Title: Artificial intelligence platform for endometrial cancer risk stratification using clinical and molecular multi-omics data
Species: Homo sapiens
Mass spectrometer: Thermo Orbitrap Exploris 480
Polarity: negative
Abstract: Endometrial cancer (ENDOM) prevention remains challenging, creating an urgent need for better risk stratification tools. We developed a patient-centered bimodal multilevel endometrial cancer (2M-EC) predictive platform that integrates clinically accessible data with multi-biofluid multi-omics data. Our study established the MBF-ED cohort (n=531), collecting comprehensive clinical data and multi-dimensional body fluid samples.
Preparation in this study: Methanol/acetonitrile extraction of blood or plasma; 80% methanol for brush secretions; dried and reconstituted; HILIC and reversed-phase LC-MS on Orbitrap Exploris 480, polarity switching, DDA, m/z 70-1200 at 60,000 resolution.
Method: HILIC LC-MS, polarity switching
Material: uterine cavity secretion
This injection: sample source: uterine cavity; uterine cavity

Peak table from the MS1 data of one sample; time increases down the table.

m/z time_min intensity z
827.923 6.94 3.8e5 -
401.130 6.94 3.5e5 -
663.047 6.94 3.4e5 -
581.043 6.94 3.0e5 -
856.944 6.95 1.3e6 -
741.956 6.95 6.3e5 -
763.964 6.95 4.8e5 -
864.929 6.95 4.4e5 -
710.982 6.95 3.6e5 -
775.442 6.95 2.7e5 -
75.009 6.97 1.2e6 -
335.035 6.97 1.2e6 -
499.041 6.97 4.9e5 -
884.956 6.97 4.9e5 -
722.461 6.97 4.1e5 -
313.053 6.98 1.3e6 1
368.977 6.99 4.3e5 -
179.046 7.00 3.4e5 -
116.928 7.01 1.9e6 -
110.985 7.01 7.2e5 -
446.954 7.02 3.4e6 1
528.957 7.02 2.9e6 1
78.959 7.02 2.4e6 -
610.960 7.02 2.0e6 -
692.964 7.02 1.3e6 -
774.969 7.02 6.8e5 -
150.042 7.02 5.6e5 -
240.938 7.02 4.9e5 -
486.947 7.02 4.0e5 -
588.885 7.02 3.5e5 -
462.928 7.02 3.4e5 -
650.952 7.02 3.3e5 -
780.944 7.02 3.2e5 -
380.925 7.02 3.1e5 -
544.931 7.02 3.1e5 -
72.993 7.02 2.6e5 -
792.925 7.02 2.5e5 -
798.928 7.02 2.4e5 -
154.947 7.03 2.1e6 -
196.994 7.03 1.8e6 -
135.030 7.03 1.2e6 -
232.925 7.03 9.4e5 -
98.956 7.03 7.2e5 -
298.922 7.03 6.2e5 -
424.880 7.03 6.0e5 -
173.957 7.03 5.0e5 -
178.984 7.03 4.7e5 -
100.934 7.03 3.8e5 -
256.961 7.03 3.8e5 -
626.934 7.03 3.8e5 -
165.040 7.03 3.7e5 -
238.891 7.03 3.3e5 -
221.031 7.03 3.0e5 -
634.921 7.03 2.9e5 -
216.919 7.03 2.8e5 -
118.942 7.04 1.6e6 -
74.025 7.04 1.1e6 -
260.873 7.04 8.4e5 -
707.762 7.04 6.4e5 2
215.033 7.04 6.1e5 -
568.950 7.04 5.3e5 -
342.876 7.04 5.1e5 -
322.941 7.04 4.9e5 -
404.944 7.04 3.6e5 -
404.104 7.04 3.6e5 -
235.182 7.04 2.9e5 -
716.925 7.04 2.7e5 -
732.956 7.04 2.7e5 -
112.015 7.04 2.4e5 -
268.932 7.04 2.4e5 -
696.771 7.05 8.5e5 2
178.963 7.05 7.1e5 -
182.032 7.05 5.6e5 -
718.753 7.05 5.5e5 -
506.882 7.05 4.2e5 -
132.923 7.05 3.1e5 -
93.046 7.05 2.9e5 -
611.964 7.05 2.9e5 -
174.955 7.05 2.8e5 -
438.905 7.05 2.6e5 -
236.953 7.05 2.6e5 -
730.245 7.05 2.5e5 -
116.929 7.07 3.6e6 -
141.011 7.07 9.4e5 -
80.917 7.07 8.1e5 -
78.919 7.07 6.3e5 -
111.020 7.08 4.3e5 -
115.004 7.08 3.5e5 -
243.027 7.08 2.8e5 -
179.046 7.08 2.5e5 -
110.985 7.09 2.4e6 -
378.976 7.09 1.3e6 -
292.049 7.09 1.2e6 -
732.041 7.09 9.6e5 1
460.980 7.09 7.7e5 -
326.043 7.09 5.4e5 -
325.114 7.09 3.8e5 -
115.921 7.09 3.5e5 -
272.089 7.09 3.1e5 -
277.042 7.09 2.9e5 -
